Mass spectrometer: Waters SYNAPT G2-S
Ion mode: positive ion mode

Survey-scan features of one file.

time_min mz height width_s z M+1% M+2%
5.50 249.146 1.8e4 17 - - -
5.56 705.378 4.0e5 12 - - -
5.56 374.252 5.4e4 12 - - -
5.56 727.359 1.9e4 12 - - -
5.64 413.176 1.8e4 17 - - -
5.64 415.192 9.4e3 12 - - -
5.70 209.115 1.5e4 17 - - -
5.78 301.070 2.8e4 17 - - -
5.78 291.119 1.2e4 30 - - -
5.84 455.222 1.6e4 22 - - -
5.84 397.182 1.4e4 44 - - -
5.84 308.146 1.1e4 30 - - -
5.84 267.156 1.0e4 17 - - -
5.93 411.197 3.0e4 12 - - -
5.93 344.152 2.7e4 12 - - -
5.93 151.112 1.6e4 30 - - -
5.93 135.080 1.1e4 16 - - -
5.93 453.207 7.5e3 16 - - -
5.99 209.115 3.4e4 26 - - -
5.99 177.164 9.5e3 35 - - -
5.99 133.101 7.7e3 76 - - -
6.05 251.162 1.1e6 21 - - -
6.05 175.148 2.1e4 30 - - -
6.05 121.101 1.9e4 21 - - -
6.05 267.137 1.0e4 34 - - -
6.05 105.070 7.6e3 30 - - -
6.05 123.117 7.3e3 39 - - -
6.14 271.059 2.6e5 18 - - -
6.28 270.169 3.3e4 21 - - -
6.34 295.150 1.6e4 26 - - -
6.43 394.148 6.1e4 13 - - -
6.43 411.197 3.8e4 34 1 21 -
6.43 400.268 3.4e4 16 - - -
6.43 181.086 3.0e4 13 - - -
6.43 237.148 2.2e4 21 - - -
6.43 299.054 1.2e4 26 - - -
6.43 301.070 9.2e3 18 - - -
6.43 265.141 8.2e3 30 - - -
6.49 384.273 4.6e5 18 - - -
6.49 395.203 1.5e5 13 - - -
6.49 410.179 9.8e4 13 - - -
6.49 439.192 9.7e4 18 1 19 -
6.49 253.177 1.7e4 21 - - -
6.49 135.081 1.4e4 13 - - -
6.49 153.127 1.3e4 25 - - -
6.49 455.165 9.1e3 13 - - -
6.49 234.149 9.0e3 21 - - -
6.49 313.070 8.7e3 13 - - -
6.49 293.135 7.8e3 21 - - -
6.55 398.288 2.8e4 12 - - -
6.55 223.131 2.1e4 16 - - -
6.55 279.157 1.4e4 16 - - -
6.55 251.125 1.2e4 16 - - -
6.55 245.152 1.2e4 16 - - -
6.55 235.132 1.2e4 16 - - -
6.55 379.167 1.2e4 30 - - -
6.55 267.157 1.0e4 25 - - -
6.55 337.161 8.2e3 16 - - -
6.55 147.117 8.1e3 16 - - -
6.55 289.141 8.0e3 16 - - -
6.55 163.076 7.9e3 25 - - -
6.55 165.128 7.2e3 16 - - -
6.64 397.218 3.7e5 18 1 18 -
6.64 423.197 3.6e4 18 - - -
6.64 413.192 2.6e4 18 - - -
6.64 263.162 1.8e4 18 - - -
6.64 177.164 9.7e3 25 - - -
6.70 238.143 6.0e4 26 - - -
6.70 221.151 3.7e4 17 - - -
6.70 121.101 1.6e4 25 - - -
6.70 232.133 1.4e4 17 - - -
6.70 409.218 9.3e3 17 - - -
6.70 427.229 9.3e3 21 - - -
6.70 235.167 9.2e3 21 - - -
6.70 437.213 8.8e3 25 - - -
6.70 135.117 8.5e3 30 - - -
6.70 163.112 8.1e3 17 - - -
6.78 439.228 1.3e5 17 - - -
6.78 425.213 1.1e5 17 1 20 -
6.78 237.148 5.6e4 14 1 13 -
6.78 409.181 2.7e4 22 - - -
6.78 237.185 2.7e4 26 - - -
6.78 181.086 2.1e4 17 - - -
6.78 441.206 1.2e4 17 - - -
6.78 318.136 1.2e4 17 - - -
6.78 259.131 8.8e3 25 - - -
6.84 439.192 2.5e4 14 - - -
6.84 399.233 1.6e4 21 - - -
6.84 131.088 7.4e3 17 - - -
6.93 226.144 2.7e4 21 - - -
6.93 353.229 2.6e4 12 - - -
6.93 228.159 1.8e4 26 - - -
6.93 248.126 1.3e4 17 - - -
6.93 266.137 1.3e4 21 - - -
6.93 261.109 1.2e4 25 - - -
6.93 277.141 1.1e4 16 - - -
6.99 382.258 4.6e4 17 - - -
6.99 456.168 1.7e4 17 - - -
6.99 367.208 1.6e4 17 - - -
6.99 207.136 1.0e4 21 - - -
